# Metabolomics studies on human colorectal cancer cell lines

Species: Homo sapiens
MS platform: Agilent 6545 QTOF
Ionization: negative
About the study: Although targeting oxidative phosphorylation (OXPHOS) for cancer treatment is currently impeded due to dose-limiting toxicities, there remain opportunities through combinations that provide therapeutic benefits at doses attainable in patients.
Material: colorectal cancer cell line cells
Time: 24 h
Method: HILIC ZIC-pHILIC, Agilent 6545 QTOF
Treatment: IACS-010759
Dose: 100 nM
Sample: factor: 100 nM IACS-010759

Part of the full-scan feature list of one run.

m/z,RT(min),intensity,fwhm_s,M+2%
167.036,14.86,2.1e4,20,-
354.053,14.86,1.8e4,23,-
167.021,14.88,4.2e4,20,-
245.043,14.89,9.9e4,17,-
245.062,14.90,5.1e4,17,-
115.004,15.02,3.3e4,29,-
115.016,15.02,1.5e4,30,-
417.095,15.09,1.2e4,34,-
136.937,15.19,1.7e4,42,-
172.973,15.24,6.1e4,43,-
352.097,15.26,1.2e4,18,-
173.957,15.27,1.5e4,37,-
313.930,15.29,1.2e4,31,-
172.958,15.30,1.3e5,43,-
154.962,15.30,2.8e4,38,-
292.890,15.30,1.1e4,26,-
154.947,15.32,5.2e4,39,-
165.040,15.33,3.0e4,16,-
165.055,15.33,1.3e4,17,-
352.076,15.36,2.4e4,34,-
560.898,15.38,1.1e4,18,-
179.055,15.56,1.3e4,22,-
417.095,15.57,1.3e4,28,-
215.049,15.59,5.1e4,19,-
168.836,15.59,1.3e4,37,-
215.032,15.60,1.1e5,19,34
286.911,15.61,4.4e4,45,-
210.949,15.61,2.8e4,39,-
766.105,15.61,1.7e4,18,-
308.097,15.62,1.7e4,22,-
172.830,15.63,1.5e4,38,-
210.931,15.64,5.4e4,39,-
286.931,15.64,2.2e4,45,-
170.833,15.65,1.8e4,37,-
208.934,15.66,1.3e5,40,-
209.934,15.66,1.3e4,39,-
955.969,15.73,1.1e5,31,-
208.950,15.73,6.3e4,39,-
957.966,15.74,3.6e4,32,-
258.920,15.74,1.2e4,78,-
78.919,15.77,1.8e4,24,-
435.082,15.78,1.7e4,30,-
956.971,15.79,2.1e4,31,-
346.056,15.81,9.1e4,18,3
80.917,15.81,2.3e4,22,-
249.027,15.83,4.4e5,233,-
346.871,15.83,2.1e4,39,-
417.095,15.86,1.4e4,23,-
291.064,15.89,2.0e4,18,-
288.908,15.91,2.1e4,44,-
225.083,15.94,2.5e4,19,-
348.868,15.94,1.7e4,37,-
369.041,15.94,1.3e4,20,-
223.068,15.95,1.3e5,19,-
223.086,15.95,7.0e4,19,-
225.065,15.95,5.0e4,19,-
217.066,15.95,1.8e4,18,-
217.048,15.96,3.6e4,24,-
195.050,15.96,1.2e4,32,-
219.045,15.99,1.3e4,18,-
663.102,15.99,1.2e4,20,-
540.052,16.03,3.7e4,18,5
540.078,16.04,1.8e4,14,-
662.100,16.05,3.9e4,20,-
187.091,16.10,3.6e4,24,-
187.108,16.10,1.9e4,25,-
232.924,16.18,5.4e4,63,-
232.943,16.18,2.9e4,59,-
313.930,16.19,1.1e4,15,-
417.094,16.21,1.2e4,9,-
292.890,16.22,1.3e4,16,25
174.957,16.23,1.2e4,18,-
172.973,16.24,7.6e4,17,-
154.947,16.24,7.1e4,16,-
154.962,16.24,3.6e4,17,-
173.957,16.24,1.9e4,16,-
318.095,16.24,1.1e4,19,-
172.957,16.25,1.6e5,17,-
136.937,16.25,2.0e4,17,-
337.925,16.26,1.2e4,47,-
171.006,16.28,1.8e4,19,-
339.902,16.30,1.1e4,52,-
292.036,16.32,1.9e4,11,-
292.015,16.33,3.7e4,11,9
215.032,16.34,3.0e4,16,34
165.019,16.34,2.9e4,18,-
179.056,16.35,1.8e4,14,-
215.050,16.35,1.4e4,18,-
118.051,16.36,3.6e5,18,-
89.024,16.36,1.9e4,17,-
165.035,16.36,1.5e4,20,-
74.025,16.37,2.7e4,22,-
118.064,16.39,1.8e5,17,-
298.114,16.39,1.3e5,14,3
218.066,16.39,4.0e4,23,-
218.083,16.39,2.0e4,23,-
113.024,16.39,1.2e4,16,-
61.989,16.40,4.3e4,26,-
337.904,16.40,2.4e4,53,-
61.999,16.40,2.3e4,26,-
